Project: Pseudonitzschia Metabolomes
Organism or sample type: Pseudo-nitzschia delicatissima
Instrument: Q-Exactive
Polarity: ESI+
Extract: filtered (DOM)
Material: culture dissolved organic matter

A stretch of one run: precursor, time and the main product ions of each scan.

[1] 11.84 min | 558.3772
558.3773: 100%
498.3560: 23%
386.2315: 16%
446.2526: 7%
274.1056: 6%
234.1122: 5%
303.1561: 5%
252.1230: 4%
226.9514: 3%
517.2472: 2%
90.9767: 2%
158.9640: 2%
417.2971: 1%
218.9201: 1%
82.9452: 1%
386.1835: 1%
334.1261: 1%
206.1173: 1%
179.0707: 1%
197.0815: 1%
135.1040: 1%
305.1757: 1%

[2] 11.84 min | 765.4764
765.4767: 100%
283.1174: 71%
265.1071: 36%
219.1019: 27%
237.1127: 18%
247.0969: 17%
705.4551: 15%
221.1177: 6%
201.0913: 5%
339.1809: 5%
191.1067: 4%
593.3298: 4%
533.3088: 4%
133.0651: 4%
325.1290: 3%
173.0964: 3%
207.1019: 3%
293.1009: 3%
229.0866: 3%
203.1068: 2%
107.0855: 2%
175.1121: 1%

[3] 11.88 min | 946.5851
946.5873: 100%
340.1904: 28%
358.2017: 25%
404.2073: 16%
386.1970: 15%
322.1801: 13%
368.1862: 12%
312.1952: 12%
886.5714: 11%
294.1855: 9%
826.5429: 4%
313.1799: 4%
654.3988: 3%
359.1836: 3%
371.1675: 2%
451.7895: 2%
584.4741: 2%
170.0539: 2%
131.8285: 2%
127.9949: 2%

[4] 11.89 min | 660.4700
660.4646: 100%
600.4440: 25%
578.4633: 11%
279.1564: 9%
466.3368: 7%
353.2084: 5%
488.3164: 4%
354.2103: 4%
269.1509: 3%
335.2194: 3%
465.3327: 3%
371.1648: 3%
223.1447: 3%
205.1344: 2%
336.2027: 1%
251.1399: 1%
117.0910: 1%
382.2804: 1%
275.1469: 1%
314.1917: 1%
460.3285: 1%
270.1526: 1%

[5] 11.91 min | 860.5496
860.5509: 100%
314.1747: 29%
332.1857: 23%
286.1802: 15%
360.1809: 14%
800.5320: 13%
296.1640: 12%
378.1917: 10%
342.1701: 8%
268.1697: 7%
287.1655: 5%
628.3768: 4%
740.5091: 4%
688.3979: 4%
324.1606: 3%
516.2570: 3%
269.1538: 3%
259.1695: 2%
486.2888: 2%
228.1397: 2%
316.1906: 2%
240.1758: 1%

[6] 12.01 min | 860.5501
860.5507: 100%
314.1747: 24%
800.5300: 16%
296.1646: 15%
378.1917: 13%
342.1712: 12%
360.1807: 12%
332.1856: 10%
268.1705: 10%
286.1792: 8%
628.3843: 5%
740.5130: 4%
324.1596: 4%
456.2366: 3%
688.4014: 3%
269.1547: 3%
568.3612: 3%
278.1547: 2%
680.4866: 2%
287.1654: 2%
240.1751: 2%
516.2593: 2%

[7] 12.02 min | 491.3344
491.3330: 100%
90.9767: 14%
379.2091: 13%
226.9513: 11%
218.9208: 11%
158.9642: 10%
82.9451: 9%
252.7752: 1%
147.0113: 1%

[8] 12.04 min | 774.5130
774.5137: 100%
714.4923: 16%
288.1595: 11%
334.1650: 10%
270.1487: 8%
260.1644: 8%
242.1543: 7%
306.1695: 7%
602.3679: 6%
316.1548: 6%
352.1761: 5%
542.3453: 5%
654.4706: 3%
430.2206: 3%
243.1381: 2%
662.3879: 2%
261.1489: 2%
519.2923: 2%
658.4296: 2%
298.1440: 2%
490.2414: 2%
244.1701: 2%

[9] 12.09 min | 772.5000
772.4940: 100%
295.1171: 21%
712.4739: 21%
332.1489: 17%
286.1445: 14%
314.1379: 13%
304.1547: 10%
277.1063: 8%
350.1588: 7%
258.1477: 7%
249.1109: 6%
226.9511: 6%
268.1325: 6%
600.3470: 6%
240.1384: 5%
158.9645: 5%
488.2206: 4%
335.2191: 4%
337.1263: 3%
517.2759: 3%
540.3303: 2%
259.0959: 2%

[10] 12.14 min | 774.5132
774.5135: 100%
714.4932: 16%
288.1592: 13%
334.1653: 11%
270.1488: 10%
242.1540: 10%
352.1765: 8%
316.1546: 7%
602.3663: 7%
542.3458: 6%
260.1642: 6%
430.2212: 5%
306.1698: 5%
243.1381: 4%
654.4733: 4%
298.1439: 3%
486.2841: 3%
244.1698: 2%
214.1600: 2%
662.3920: 2%
261.1471: 1%
215.1445: 1%

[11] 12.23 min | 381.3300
381.3302: 100%
145.0429: 18%
129.0480: 13%
363.3190: 7%
365.2990: 4%
347.2883: 2%
131.0271: 2%
147.0220: 2%
113.0170: 1%
95.0160: 1%

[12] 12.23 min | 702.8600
226.9520: 100%
158.9644: 53%
90.9768: 38%
362.9268: 22%
430.9122: 5%
294.9378: 4%

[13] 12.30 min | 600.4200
600.4246: 100%
225.0762: 36%
488.2990: 24%
376.1731: 9%
197.0812: 7%
207.0653: 7%
281.1380: 5%
179.0702: 5%
332.1844: 3%
226.9521: 3%
314.1724: 3%
151.0758: 3%
90.9765: 1%
444.3083: 1%
161.0604: 1%
267.0859: 1%
565.2086: 1%
411.2724: 1%
221.0805: 1%
544.3677: 1%

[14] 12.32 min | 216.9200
80.9482: 100%
90.9768: 27%
107.9670: 4%

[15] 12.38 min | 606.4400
322.1652: 100%
304.1541: 33%
434.2913: 31%
276.1595: 29%
546.4165: 11%
258.1494: 10%
192.0659: 10%
217.1232: 6%
216.1389: 5%
262.1430: 4%
225.0759: 4%
148.0754: 3%
388.2822: 3%
175.1117: 3%
234.1486: 3%
235.1324: 2%
230.1531: 2%
280.1532: 2%

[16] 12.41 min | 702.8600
226.9520: 100%
158.9644: 50%
90.9768: 35%
362.9273: 22%
430.9162: 7%
294.9396: 5%

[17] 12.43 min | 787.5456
787.5453: 100%
727.5259: 46%
705.5419: 12%
305.1497: 11%
226.9523: 10%
277.1557: 7%
615.4025: 7%
259.1445: 6%
158.9651: 3%
306.2041: 3%
193.1342: 3%
90.9768: 3%
417.2766: 2%
593.4169: 2%
323.1622: 2%
306.1336: 2%
545.3564: 2%
333.2209: 2%
288.1236: 2%
379.2263: 2%
603.1396: 2%
231.1501: 2%

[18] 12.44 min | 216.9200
80.9482: 100%
90.9768: 28%
107.9670: 4%

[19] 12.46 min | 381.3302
381.3303: 100%
145.0430: 19%
129.0480: 13%
363.3194: 7%
365.2984: 4%
347.2878: 3%
131.0275: 3%
147.0223: 2%
95.0160: 1%
113.0167: 1%
345.2734: 1%

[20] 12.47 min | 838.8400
226.9519: 100%
158.9643: 44%
90.9767: 27%
362.9270: 25%
430.9157: 18%
294.9388: 5%
498.9023: 3%

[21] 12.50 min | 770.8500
226.9520: 100%
158.9644: 48%
90.9768: 32%
362.9271: 23%
430.9146: 9%
294.9372: 4%

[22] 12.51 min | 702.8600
226.9520: 100%
158.9643: 51%
90.9768: 37%
362.9266: 20%
430.9146: 5%
294.9383: 5%

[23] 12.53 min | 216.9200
80.9481: 100%
90.9768: 29%
107.9670: 5%

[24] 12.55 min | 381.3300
381.3302: 100%
145.0430: 16%
129.0479: 13%
363.3199: 7%
365.2991: 3%
347.2888: 3%
131.0275: 2%
147.0221: 2%
113.0167: 1%
95.0160: 1%

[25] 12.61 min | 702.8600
226.9519: 100%
158.9643: 47%
90.9767: 37%
362.9270: 22%
294.9390: 6%
430.9138: 6%

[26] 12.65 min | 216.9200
80.9481: 100%
90.9767: 29%
107.9669: 4%

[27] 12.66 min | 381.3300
381.3303: 100%
145.0429: 15%
129.0480: 13%
363.3195: 6%
365.2984: 4%
131.0275: 2%
347.2885: 2%
147.0222: 1%
113.0166: 1%
345.2728: 1%

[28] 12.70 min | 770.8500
226.9519: 100%
158.9643: 52%
90.9768: 34%
362.9266: 20%
430.9146: 11%
294.9392: 5%

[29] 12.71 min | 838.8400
226.9520: 100%
158.9644: 47%
90.9768: 28%
362.9273: 24%
430.9144: 20%
294.9391: 5%

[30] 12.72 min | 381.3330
381.3310: 100%
145.0429: 14%
129.0479: 10%
363.3200: 5%
365.2993: 3%
347.2885: 2%
131.0268: 2%
113.0166: 1%
147.0221: 1%

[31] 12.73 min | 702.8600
226.9518: 100%
158.9642: 55%
90.9767: 34%
362.9268: 20%
430.9135: 6%
294.9394: 5%

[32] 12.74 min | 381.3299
381.3303: 100%
145.0430: 17%
129.0479: 13%
363.3192: 8%
365.2983: 3%
347.2883: 3%
131.0272: 2%
113.0165: 1%
147.0225: 1%
345.2722: 1%
95.0160: 1%

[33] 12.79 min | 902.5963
902.5982: 100%
314.1750: 16%
296.1634: 16%
342.1721: 14%
842.5775: 14%
309.1345: 9%
388.1757: 8%
670.4325: 8%
406.1855: 4%
782.5597: 4%
324.1590: 4%
370.1674: 4%
268.1701: 4%
360.1811: 3%
730.4504: 3%
298.1794: 2%
337.9069: 2%
532.1382: 2%
759.4486: 2%
212.7638: 2%
440.6677: 2%
225.0503: 2%

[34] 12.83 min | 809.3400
537.3948: 100%
226.9519: 93%
90.9768: 92%
158.9644: 90%
471.3694: 2%
670.8682: 2%

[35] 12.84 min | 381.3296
381.3302: 100%
145.0430: 17%
129.0479: 14%
363.3194: 7%
365.2976: 4%
347.2891: 2%
131.0272: 2%
113.0166: 1%
147.0216: 1%
95.0160: 1%

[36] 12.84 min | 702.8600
226.9519: 100%
158.9643: 55%
90.9767: 39%
362.9266: 19%
294.9383: 6%
430.9136: 5%

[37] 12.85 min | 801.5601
801.5620: 100%
741.5414: 32%
305.1491: 26%
537.3946: 10%
455.2907: 5%
277.1559: 4%
689.4462: 4%
259.1446: 4%
629.4126: 4%
417.2751: 3%
382.1653: 3%
580.7260: 2%
260.1254: 2%
321.8666: 2%
82.9452: 2%

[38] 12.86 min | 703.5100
703.5129: 100%
591.3879: 16%
226.9519: 16%
158.9641: 8%
90.9770: 6%
479.2624: 5%
227.9559: 4%
362.9266: 2%
363.9266: 1%
367.1367: 1%
159.9681: 1%
201.9089: 1%
619.1547: 1%
283.2636: 1%
120.0793: 1%
91.9797: 1%
89.0830: 1%

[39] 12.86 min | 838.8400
226.9518: 100%
158.9643: 40%
362.9268: 27%
90.9767: 25%
430.9138: 21%
294.9383: 4%

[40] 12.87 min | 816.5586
816.5615: 100%
283.1179: 23%
756.5425: 19%
644.4157: 15%
288.1600: 9%
237.1130: 8%
265.1076: 7%
362.1617: 6%
293.1733: 4%
532.2862: 4%
270.1489: 4%
704.4429: 3%
290.1768: 3%
561.3395: 3%
700.4819: 2%
316.1564: 2%
274.1439: 2%
472.5244: 2%
668.5974: 2%
260.1644: 2%
325.1278: 2%
298.1445: 2%

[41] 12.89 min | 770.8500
226.9519: 100%
158.9642: 50%
90.9767: 34%
362.9267: 24%
430.9145: 11%
294.9378: 4%

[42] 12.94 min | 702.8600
226.9519: 100%
158.9643: 51%
90.9767: 36%
362.9266: 21%
430.9147: 6%
294.9381: 5%

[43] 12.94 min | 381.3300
381.3303: 100%
145.0429: 18%
129.0480: 13%
363.3201: 7%
365.2991: 4%
347.2880: 2%
131.0271: 2%
113.0165: 1%
147.0224: 1%
95.0159: 1%
345.2734: 1%

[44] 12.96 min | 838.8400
226.9519: 100%
158.9643: 44%
90.9767: 27%
362.9268: 23%
430.9143: 22%
294.9396: 5%
498.9034: 3%

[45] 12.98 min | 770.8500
226.9518: 100%
158.9642: 47%
90.9767: 33%
362.9265: 22%
430.9137: 11%
294.9383: 4%

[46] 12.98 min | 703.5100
703.5127: 100%
226.9519: 16%
591.3874: 16%
158.9646: 11%
90.9768: 9%
227.9550: 6%
479.2654: 6%
363.9320: 1%
461.2519: 1%
159.9675: 1%
362.9247: 1%
427.9042: 1%
309.0763: 1%
153.8476: 1%
294.9387: 1%
338.7025: 1%
91.9807: 1%
405.9361: 1%

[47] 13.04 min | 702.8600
226.9519: 100%
158.9643: 53%
90.9767: 39%
362.9270: 19%
430.9136: 6%
294.9385: 6%

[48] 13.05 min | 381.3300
381.3303: 100%
145.0430: 19%
129.0480: 14%
363.3196: 7%
365.2988: 3%
347.2886: 3%
131.0274: 3%
147.0224: 1%
113.0169: 1%
95.0161: 1%

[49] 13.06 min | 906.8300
226.9522: 100%
158.9645: 50%
90.9769: 23%
362.9279: 21%
430.9118: 18%
678.6617: 5%
128.1542: 5%
280.2310: 4%
311.1081: 4%
111.0297: 4%
248.0098: 4%

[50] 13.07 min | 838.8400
226.9519: 100%
158.9643: 51%
90.9767: 35%
362.9268: 21%
430.9142: 15%
294.9383: 4%

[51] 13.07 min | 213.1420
213.1422: 100%
145.0430: 32%
195.1314: 20%
129.0480: 18%
197.1106: 11%
179.1001: 6%
131.0273: 5%
147.0222: 3%
162.9929: 2%
113.0166: 1%
95.0161: 1%
195.0954: 1%

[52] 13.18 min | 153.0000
89.0021: 100%
111.9684: 63%
98.0074: 59%
129.9791: 36%
112.0180: 32%
117.9596: 30%
135.9702: 19%
100.0144: 17%
88.9525: 15%
101.0112: 13%
88.0044: 13%
140.9756: 11%
97.0097: 9%
118.9676: 7%
79.9967: 6%
115.9641: 6%
106.9630: 5%
109.0195: 3%
133.9749: 3%
111.0204: 3%
130.0165: 3%
107.0123: 2%

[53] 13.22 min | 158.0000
125.0027: 100%
97.0078: 43%
106.9921: 35%
78.9973: 6%
148.0187: 5%
134.9721: 4%
130.0079: 3%
111.9686: 3%
112.1123: 2%
116.9609: 2%

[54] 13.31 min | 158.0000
125.0027: 100%
97.0077: 40%
106.9921: 33%
78.9973: 5%
148.0188: 5%
111.9684: 2%

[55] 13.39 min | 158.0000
125.0027: 100%
97.0078: 41%
106.9921: 34%
78.9973: 5%
148.0186: 3%
111.9685: 3%
129.9790: 2%
130.0081: 2%

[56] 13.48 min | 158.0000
125.0027: 100%
97.0077: 41%
106.9921: 33%
78.9973: 6%
111.9685: 4%
148.0185: 3%
129.9792: 3%

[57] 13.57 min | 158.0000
125.0026: 100%
97.0077: 43%
106.9921: 34%
78.9973: 6%
111.9684: 4%
129.9790: 3%
148.0187: 3%
